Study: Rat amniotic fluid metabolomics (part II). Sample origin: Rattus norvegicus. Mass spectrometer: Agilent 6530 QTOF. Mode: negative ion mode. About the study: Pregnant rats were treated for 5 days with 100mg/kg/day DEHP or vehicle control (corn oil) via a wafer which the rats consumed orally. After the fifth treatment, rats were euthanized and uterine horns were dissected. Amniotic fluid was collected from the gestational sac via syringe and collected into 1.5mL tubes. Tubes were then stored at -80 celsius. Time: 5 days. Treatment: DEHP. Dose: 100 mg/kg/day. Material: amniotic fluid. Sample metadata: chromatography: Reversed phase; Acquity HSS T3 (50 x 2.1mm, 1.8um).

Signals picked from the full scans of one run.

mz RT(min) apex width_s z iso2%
148.043 0.91 2.2e4 8 1 -
243.061 0.91 1.2e4 4 - -
157.012 0.91 1.2e4 18 - -
281.044 0.91 1.1e4 4 - -
111.017 0.91 5.1e3 10 - -
189.040 0.94 1.3e5 5 1 -
115.004 0.94 3.1e4 2 - -
205.035 0.94 7.2e3 3 - -
89.025 0.95 4.3e5 4 1 1
201.038 0.95 9.6e4 5 1 -
187.043 0.95 5.9e4 4 1 -
179.056 0.95 2.9e4 4 - -
160.061 0.95 1.9e4 5 - -
186.045 0.95 1.4e4 4 - -
125.001 0.95 1.0e4 5 - -
174.040 0.95 1.0e4 4 - -
383.123 0.95 9.7e3 5 1 -
238.033 0.95 8.6e3 7 - -
313.051 0.95 8.2e3 6 - -
292.080 0.95 6.2e3 11 1 -
279.039 0.96 3.0e4 7 - -
307.037 0.96 6.7e3 5 - -
133.050 0.96 5.6e3 5 - -
167.021 0.99 3.3e4 5 1 -
173.008 0.99 6.9e3 11 - -
303.034 1.00 1.8e4 4 1 -
259.001 1.00 5.2e3 5 - -
191.020 1.01 4.0e5 4 1 2
405.028 1.01 1.9e4 3 1 -
310.969 1.01 1.1e4 5 1 -
111.009 1.01 1.1e4 3 - -
427.010 1.01 7.5e3 4 - -
250.976 1.01 5.3e3 3 - -
332.951 1.01 5.2e3 5 - -
248.978 1.02 1.6e4 4 - -
270.960 1.02 7.6e3 5 - -
129.020 1.05 6.9e3 4 - -
117.019 1.06 1.0e5 4 1 -
174.977 1.06 1.0e4 4 - -
229.032 1.06 6.9e3 4 - -
257.027 1.06 4.9e3 4 - -
73.030 1.07 6.9e3 4 - -
236.968 1.07 6.2e3 4 - -
238.030 1.12 7.6e3 8 - -
196.022 1.17 1.0e4 5 1 -
128.035 1.18 2.6e5 5 1 -
185.994 1.18 1.7e4 5 1 32
257.077 1.18 1.5e4 4 1 5
247.984 1.18 1.4e4 5 - -
240.045 1.18 7.2e3 4 - -
331.092 1.18 6.6e3 6 1 -
164.012 1.18 6.0e3 5 - -
308.098 1.18 6.0e3 6 1 -
372.105 1.19 1.7e4 6 1 -
130.051 1.22 2.0e4 4 1 -
115.003 1.22 6.1e3 4 - -
160.061 1.24 8.4e3 4 - -
155.014 1.24 5.2e3 6 1 -
151.026 1.25 2.1e4 6 - -
248.053 1.27 1.8e4 10 1 -
204.087 1.28 1.1e4 4 - -
216.043 1.29 1.2e4 6 - -
361.134 1.29 1.2e4 4 1 -
240.056 1.29 5.1e3 3 - -
180.066 1.29 2.3e5 6 1 1
117.019 1.29 8.5e4 4 1 -
383.122 1.29 5.5e4 4 1 4
424.136 1.29 3.8e4 4 1 4
238.025 1.29 2.4e4 7 1 -
300.015 1.29 1.3e4 7 1 -
441.081 1.29 7.9e3 6 1 37
586.178 1.29 5.7e3 4 1 -
73.030 1.29 5.5e3 4 - -
503.070 1.29 5.3e3 4 1 18
279.039 1.33 1.1e5 8 1 32
96.960 1.34 5.0e3 62 - -
243.062 1.34 1.6e4 7 1 -
161.045 1.34 1.3e4 5 1 -
289.067 1.34 1.1e4 5 1 -
333.095 1.34 8.0e3 4 1 -
189.040 1.35 3.8e4 5 - -
147.065 1.35 1.2e4 6 - -
171.027 1.39 1.2e4 16 - -
160.998 1.39 7.2e3 5 - -
222.988 1.39 6.1e3 5 1 13
133.050 1.43 4.9e3 5 - -
160.841 1.44 5.1e3 16 - -
215.036 1.44 2.5e4 12 - -
217.030 1.44 8.5e3 15 1 -
188.002 1.44 5.4e3 7 - -
400.112 1.44 5.1e3 6 - -
234.098 1.45 5.4e3 4 - -
179.055 1.46 9.1e3 12 - -
130.087 1.47 2.3e5 10 1 -
462.240 1.47 1.7e4 10 1 6
188.045 1.47 8.1e3 11 - -
310.150 1.47 7.8e3 10 1 -
255.960 1.47 6.2e3 12 - -
250.031 1.47 5.1e3 12 - -
243.064 1.47 4.9e3 7 1 38
547.330 1.48 3.7e4 9 1 -
198.074 1.48 2.8e4 11 1 3
576.283 1.48 2.1e4 10 1 8
491.194 1.48 7.7e3 10 - -
226.074 1.48 7.7e3 10 - -
351.078 1.48 5.8e3 10 - -
253.092 1.48 5.2e3 6 - -
481.164 1.48 5.0e3 9 1 36
283.163 1.54 8.8e3 9 1 -
260.044 1.54 5.9e3 13 - -
204.087 1.55 1.3e4 4 - -
345.134 1.55 5.2e3 10 - -
266.059 1.56 5.0e3 13 - -
147.065 1.57 1.2e4 5 - -
273.073 1.57 9.3e3 11 1 -
358.161 1.57 5.7e3 11 - -
256.115 1.57 5.3e3 15 - -
389.186 1.58 5.3e3 13 - -
103.040 1.59 1.1e4 9 1 -
144.066 1.59 5.8e3 5 - -
263.044 1.59 2.3e4 20 - -
265.041 1.60 7.7e3 20 - -
129.060 1.66 6.4e4 10 - -
164.943 1.71 6.8e3 48 - -
302.066 1.75 1.4e4 7 - -
145.051 1.76 8.2e3 6 - -
131.035 1.78 6.5e3 8 1 -
267.074 1.80 7.7e3 6 1 -
160.043 1.84 2.7e4 7 - -
228.031 1.84 6.2e3 6 - -
215.033 1.96 6.9e3 40 1 -
131.035 2.04 6.0e3 4 - -
145.051 2.07 6.9e3 5 - -
245.114 2.13 6.6e3 7 1 -
115.040 2.16 7.8e4 15 1 -
207.077 2.16 1.0e4 9 1 -
183.027 2.19 7.8e3 15 1 -
365.135 2.25 9.7e3 11 1 5
174.956 2.32 1.1e4 46 1 -
309.109 2.40 7.0e3 7 1 -
284.015 2.40 5.7e3 10 - -
419.047 2.40 5.7e3 10 - -
188.092 2.42 8.9e3 4 - -
344.134 2.42 5.9e3 9 - -
131.035 2.43 5.3e3 7 1 -
445.119 2.43 5.3e3 9 - -
222.030 2.45 1.4e4 10 - -
564.193 2.45 2.9e4 8 1 7
245.114 2.46 7.9e3 4 1 -
188.986 2.47 1.1e5 7 1 5
683.267 2.47 9.4e4 7 1 9
232.059 2.47 5.8e4 9 1 2
147.043 2.47 7.4e3 8 - -
583.118 2.47 7.1e3 8 1 42
538.193 2.47 6.5e3 8 1 -
164.072 2.48 7.7e5 7 1 1
712.220 2.48 6.4e4 7 1 11
351.133 2.48 4.3e4 8 1 4
413.103 2.48 1.5e4 8 1 -
260.059 2.48 1.2e4 9 - -
329.150 2.48 8.3e3 7 - -
532.176 2.48 6.9e3 7 1 8
593.146 2.48 6.5e3 8 1 10
419.118 2.49 1.1e4 9 1 -
548.147 2.49 5.0e3 8 - -
224.028 2.50 5.0e3 10 - -
117.056 2.50 8.0e3 7 - -
300.046 2.50 5.6e3 12 - -
294.029 2.51 8.6e3 11 1 -
277.059 2.75 2.0e4 9 1 35
287.088 2.75 1.1e4 10 1 -
309.109 2.80 6.6e3 4 1 -
165.032 2.82 5.5e3 9 - -
174.956 2.85 1.4e4 27 - -
117.056 2.88 1.1e4 13 1 -
172.991 3.00 5.7e4 6 1 -
354.078 3.13 6.0e3 23 - -
88.041 3.27 6.6e3 12 - -
338.048 3.27 6.0e3 16 1 -
521.167 3.27 6.0e3 5 1 -
527.180 3.27 5.5e3 13 1 -
218.104 3.28 8.4e5 12 1 1
437.215 3.28 3.9e5 4 1 4
459.197 3.28 8.5e4 12 1 5
254.080 3.28 5.8e4 12 1 32
286.091 3.28 4.1e4 21 1 3
700.288 3.28 8.9e3 5 1 12
694.271 3.28 8.2e3 4 1 -
316.071 3.28 6.1e3 14 - -
517.155 3.28 5.8e3 12 1 40
276.062 3.29 1.6e4 22 1 35
348.061 3.29 7.8e3 18 1 -
212.002 3.32 1.1e4 6 1 8
174.956 3.43 1.4e4 14 1 3
185.043 3.50 5.3e3 11 1 -
117.056 3.50 2.9e4 5 1 -
333.040 3.54 6.1e3 10 - -
218.103 3.55 1.4e4 8 - -
271.070 3.57 2.7e4 9 1 40
261.041 3.57 1.6e4 8 1 -
491.121 3.57 6.1e3 7 1 71
203.083 3.58 3.0e5 6 1 39
407.172 3.58 6.1e4 5 1 83
429.154 3.58 3.3e4 6 1 88
239.060 3.58 1.6e4 6 - -
241.055 3.58 1.2e4 6 1 18
411.162 3.58 1.2e4 5 1 -
433.146 3.58 6.2e3 6 1 -
651.204 3.58 5.0e3 5 1 46
202.108 3.59 2.9e4 6 - -
238.085 3.59 6.7e3 6 - -
299.070 3.59 6.6e3 8 1 -
657.221 3.59 5.0e3 6 1 48
263.037 3.60 1.3e4 8 1 -
181.050 3.81 1.5e4 5 1 -
203.002 3.81 7.5e3 4 1 -
254.082 3.86 6.4e4 6 1 30
218.105 3.86 5.6e4 5 1 1
264.110 3.86 1.0e4 5 1 -
131.070 4.28 4.9e3 7 - -
281.101 4.30 1.2e4 5 - -
259.013 4.30 5.1e3 10 1 -
129.056 4.30 2.2e5 6 1 -
197.042 4.30 1.9e4 8 1 -
187.014 4.30 9.1e3 8 - -
153.019 4.40 5.7e3 7 1 -
332.059 4.47 8.3e3 5 1 39
259.130 4.58 2.2e4 12 1 2
129.056 4.71 4.7e5 6 1 1
281.101 4.71 3.0e4 5 1 -
197.043 4.71 2.9e4 11 1 2
187.014 4.71 1.2e4 12 1 33
259.013 4.71 8.3e3 11 1 4
178.051 4.78 5.9e3 8 1 -
293.114 5.04 1.5e4 10 1 -
205.025 5.29 2.3e4 8 1 -
297.064 5.29 2.0e4 7 1 -
194.996 5.29 1.2e4 9 1 37
137.037 5.30 2.8e4 7 1 -
266.995 5.31 7.6e3 7 1 -
187.007 5.38 9.0e3 6 1 -
131.071 5.50 5.3e3 7 1 -
168.989 5.51 6.1e4 8 1 -
212.979 5.52 8.6e4 7 1 -
411.127 5.66 5.9e3 5 1 -
131.071 6.12 9.6e3 8 - -
243.080 6.28 7.4e3 6 1 6
361.129 6.37 1.3e4 6 1 4
131.071 6.37 1.2e4 8 - -
345.134 6.61 1.9e4 7 1 -
242.943 6.97 5.4e3 191 - -
165.055 7.02 6.6e3 8 1 -
172.097 7.17 6.9e3 5 1 -
174.956 7.25 2.0e4 226 - -
345.134 7.42 6.1e4 5 1 3
413.121 7.42 6.6e3 6 1 6
165.032 7.47 5.1e3 9 - -
112.986 7.50 2.2e4 292 - -
145.043 7.64 7.1e3 5 1 -
374.222 7.68 5.0e3 9 1 40
206.082 7.71 5.8e3 6 1 -
196.025 7.90 5.2e3 7 - -
201.022 8.16 4.0e4 22 1 6
137.024 8.18 1.9e4 12 1 -
775.229 8.51 1.1e4 6 - -
713.260 8.52 2.1e5 5 1 10
693.514 8.52 7.4e3 3 - -
816.142 8.52 6.6e3 4 1 71
691.278 8.52 1.4e6 4 1 12
345.135 8.52 1.4e6 6 1 3
381.112 8.52 1.1e5 6 1 34
239.144 8.52 5.3e3 6 1 -
391.140 8.53 5.1e3 6 1 -
413.122 8.56 5.8e4 9 1 4
475.093 8.56 1.3e4 9 - -
781.242 8.56 8.1e3 9 - -
403.093 8.57 1.4e4 10 1 -
481.109 8.58 1.0e4 6 - -
543.080 8.58 5.1e3 5 - -
405.109 8.92 6.6e3 5 1 37
347.150 8.93 1.7e5 5 1 3
415.138 8.93 2.2e4 5 1 -
383.127 8.93 1.7e4 4 1 36
695.308 8.93 9.7e3 3 1 13
483.125 8.93 6.3e3 5 1 -
477.108 8.93 5.4e3 5 1 -
966.001 9.11 8.5e3 999 - -
297.098 9.27 1.9e4 5 1 3
159.102 9.55 7.3e3 5 1 -
483.177 9.95 6.2e3 7 - -
487.306 9.99 7.2e3 6 1 36
187.097 10.78 1.2e4 5 1 -
119.036 11.64 1.4e4 3 1 -
421.188 14.54 1.5e5 5 1 4
411.159 14.54 9.3e4 6 1 33
251.093 14.54 6.0e3 6 1 -
291.124 14.70 7.1e3 4 1 -
253.144 14.91 1.0e4 11 1 -
345.170 15.06 5.4e3 4 1 -
221.118 15.10 7.3e3 6 1 -
193.087 15.15 6.5e3 7 1 -
293.139 15.45 8.3e3 5 1 -
391.213 15.46 5.0e3 5 1 -
514.284 15.70 5.9e3 12 1 -
159.102 15.80 1.6e4 5 1 -
307.119 15.80 9.6e3 5 1 -
242.176 15.85 7.3e4 5 1 2
310.163 15.85 5.5e3 6 1 -
294.184 16.15 9.7e3 7 1 37
272.187 16.16 7.1e3 6 1 -
309.171 17.32 1.4e4 5 1 4
293.176 17.42 1.0e4 5 1 -
349.238 17.65 5.2e3 5 1 -
293.175 17.70 1.3e4 5 1 -
541.339 17.90 1.2e4 5 1 9
531.309 17.90 6.0e3 5 1 37
541.338 18.23 5.0e3 5 1 -
267.114 18.46 5.7e3 9 1 -
514.284 18.54 9.4e3 12 1 11
349.236 18.86 5.4e3 5 1 -
541.338 18.94 2.6e4 5 1 8
531.309 18.94 1.2e4 5 1 35
525.344 19.55 1.0e5 5 1 6
515.315 19.55 3.4e4 5 1 33
233.154 19.72 1.1e4 5 1 3
277.181 19.84 1.5e4 4 1 -
525.345 19.89 6.5e5 5 1 6
515.316 19.89 1.4e5 5 1 34
995.661 19.89 3.6e4 4 1 51
375.181 20.07 1.5e4 5 1 -
277.146 20.10 6.7e3 4 1 -
164.927 20.82 5.6e3 810 - -
174.956 21.12 2.3e4 811 - -
242.943 21.17 7.2e3 809 - -
271.228 21.37 1.3e4 5 1 -
265.149 21.46 8.4e3 26 - -
512.299 21.57 3.6e4 4 1 4
502.272 21.57 5.6e3 4 1 39
271.228 21.62 7.7e3 4 1 -
538.315 21.65 6.9e3 4 - -
199.170 21.77 6.5e3 3 1 -
586.316 21.77 4.9e3 4 1 11
562.315 21.78 7.7e3 4 1 11
378.253 21.79 6.9e3 6 - -
538.315 21.83 5.1e4 8 1 7
528.287 21.83 8.4e3 8 1 32
264.160 21.84 1.3e4 15 - -
297.153 21.87 4.6e4 27 1 7
271.228 21.87 5.3e3 4 1 -
585.343 21.89 5.7e3 3 1 11
477.320 21.94 5.6e3 3 1 -
564.330 21.95 2.6e4 3 1 7
588.330 21.98 6.5e4 3 1 7
578.300 21.98 9.7e3 3 1 34
526.313 21.98 8.0e3 3 1 -
656.315 21.98 5.8e3 3 1 -
612.330 21.98 6.3e3 3 1 -
500.278 21.99 2.7e4 3 1 6
524.278 22.01 3.0e4 3 1 -
116.928 22.03 2.1e4 157 - -
297.242 22.04 2.2e4 8 1 -
554.302 22.08 1.6e4 3 1 38
632.319 22.08 8.2e3 3 1 8
564.331 22.08 1.3e5 3 1 6
588.331 22.09 3.2e5 3 1 6
578.302 22.09 3.7e4 3 1 38
612.330 22.09 2.8e4 4 1 9
656.317 22.09 1.7e4 4 1 9
660.260 22.09 5.7e3 4 1 -
718.286 22.09 5.6e3 4 1 -
674.275 22.09 5.5e3 4 1 18
476.278 22.10 1.3e4 3 1 -
500.279 22.11 1.0e5 3 1 5
524.279 22.11 9.3e4 3 1 6
249.185 22.11 6.6e3 5 1 -
568.265 22.11 5.3e3 4 1 -
299.259 22.12 4.8e4 7 1 -
592.266 22.12 5.1e3 3 1 -
540.331 22.13 8.2e4 3 1 5
367.235 22.13 2.7e4 3 1 -
530.302 22.13 1.1e4 3 1 38
608.318 22.13 5.7e3 3 1 -
452.278 22.15 7.2e3 3 - -
163.897 22.23 5.9e3 58 - -
119.908 22.24 5.0e3 40 - -
614.346 22.24 5.0e3 3 1 -
670.289 22.25 9.4e3 4 1 12
612.261 22.25 7.7e3 4 1 -
540.332 22.26 5.3e5 3 1 5
530.302 22.26 5.8e4 4 1 35
608.319 22.26 2.9e4 4 1 8
626.277 22.26 9.0e3 4 1 15
173.926 22.26 8.1e3 7 - -
129.936 22.26 8.0e3 7 - -
271.227 22.26 7.8e3 3 1 -
526.293 22.26 7.6e3 3 1 9
676.305 22.26 6.7e3 4 1 -
598.289 22.26 6.5e3 4 1 39
400.213 22.26 5.9e3 3 1 -
452.278 22.27 2.8e4 3 1 6
